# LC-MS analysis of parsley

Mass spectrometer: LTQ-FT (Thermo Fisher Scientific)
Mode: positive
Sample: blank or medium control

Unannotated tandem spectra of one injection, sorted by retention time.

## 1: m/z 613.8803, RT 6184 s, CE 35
LARGE (>30%)	293.2659; 313.1434; 322.9376; 351.1370; 353.2916; 367.2430; 369.3822; 399.0745; 409.1772; 411.2147; 423.0472; 481.2913; 483.2220; 495.3973; 507.2980; 525.4943; 539.1063; 551.4553; 553.5631; 555.4517; 569.4652; 595.3870

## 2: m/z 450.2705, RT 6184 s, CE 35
LARGE (>30%)	391.3778; 392.4169; 432.4270
MEDIUM (5-30%)	228.8709; 255.0236; 284.9116; 290.2469; 319.0916; 320.1833; 336.0672; 337.2460; 349.2510; 360.2106; 362.0742; 387.0744; 389.4179; 390.3017; 400.6779; 404.2936; 406.3033; 414.6954; 433.2878

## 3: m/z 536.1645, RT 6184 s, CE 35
LARGE (>30%)	281.1461; 502.9698; 518.7353
MEDIUM (5-30%)	298.7351; 447.4390; 475.3961; 476.5137; 477.3815; 517.3028
SMALL (<5%)	221.1391; 377.2265; 419.3165; 421.4447; 435.3207; 457.4208; 461.1398; 462.3633; 473.5553; 474.3804; 478.3272; 489.3542; 499.3834

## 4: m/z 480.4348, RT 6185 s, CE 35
LARGE (>30%)	420.3660; 422.3662; 462.2753; 463.2984
MEDIUM (5-30%)	295.2545; 334.3530; 345.3187; 350.0932; 353.0413; 378.3255; 379.2540; 392.3224; 393.2676; 406.4742; 418.4322; 421.4449; 423.3782; 433.1987; 434.3401; 436.2771; 444.1789; 449.2270

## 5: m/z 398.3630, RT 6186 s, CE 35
LARGE (>30%)	380.2610
MEDIUM (5-30%)	121.9850; 163.0082; 175.9262; 198.2398; 209.0000; 210.0413; 254.2807; 255.2097; 270.1651; 279.2036; 284.0386; 287.2124; 294.0981; 309.3065; 324.3182; 340.3397; 341.3150; 342.2482; 356.0491; 364.2478; 371.2825

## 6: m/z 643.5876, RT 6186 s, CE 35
LARGE (>30%)	556.3343; 583.9611; 586.4201; 600.4417; 626.4931; 627.4875
MEDIUM (5-30%)	237.0104; 295.9963; 357.2623; 371.3644; 396.1600; 442.1298; 459.3069; 473.4619; 517.2972; 537.4937; 542.5211; 545.3464; 582.5345; 598.3616; 601.4511; 616.5267

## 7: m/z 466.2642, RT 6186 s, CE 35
LARGE (>30%)	294.1923; 334.3709; 348.2787; 363.9083; 366.1891; 406.4566; 408.3707; 417.1463; 447.4567; 448.3975; 449.4728
MEDIUM (5-30%)	319.7110; 325.3829; 329.1559; 351.2184; 352.3883; 354.3635; 377.3463; 378.2939; 392.1485; 404.4202; 421.1790

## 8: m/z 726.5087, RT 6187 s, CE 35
LARGE (>30%)	681.5724; 682.3896; 692.3234; 695.3720; 708.6728; 709.6339
MEDIUM (5-30%)	360.3100; 440.5037; 480.4020; 487.5478; 513.8234; 536.9002; 545.4825; 552.2219; 594.5358; 597.6086; 626.4604; 659.3299; 665.2968; 666.2210; 679.4690; 683.4340

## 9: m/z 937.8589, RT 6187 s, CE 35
LARGE (>30%)	417.0298; 431.2774; 626.6772; 685.5287; 901.6669; 902.3806; 917.8065; 919.6761
MEDIUM (5-30%)	318.7943; 455.2812; 497.3705; 654.7217; 669.1317; 733.2304; 853.4583; 868.0280; 891.5565; 894.0636; 908.6502; 911.6627

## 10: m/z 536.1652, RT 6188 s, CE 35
LARGE (>30%)	281.0527; 502.8774; 518.7309
MEDIUM (5-30%)	475.2285; 476.6721; 477.4318; 517.3525
SMALL (<5%)	221.1165; 249.2887; 329.2796; 341.1318; 363.2543; 377.2766; 414.9869; 417.4388; 419.3025; 433.2775; 447.3094; 448.3370; 461.3159; 473.4340; 491.3983

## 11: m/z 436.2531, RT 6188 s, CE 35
LARGE (>30%)	377.4064; 378.4500; 417.4513; 418.4001
MEDIUM (5-30%)	148.9685; 153.0561; 225.0544; 236.2984; 242.7557; 247.2958; 251.7947; 292.2434; 300.3008; 320.2623; 340.3179; 343.9858; 347.3582; 374.0230; 379.4416; 391.3801
SMALL (<5%)	183.1714; 251.0473

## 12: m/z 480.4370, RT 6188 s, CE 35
LARGE (>30%)	420.2815; 444.3083; 462.5189; 463.3238
MEDIUM (5-30%)	253.0622; 263.2433; 319.1487; 360.3287; 361.2903; 364.2453; 391.3199; 392.4523; 393.2752; 405.8549; 418.2460; 421.1394; 422.3868; 423.3534; 434.3563; 445.2529; 449.0365; 451.4482
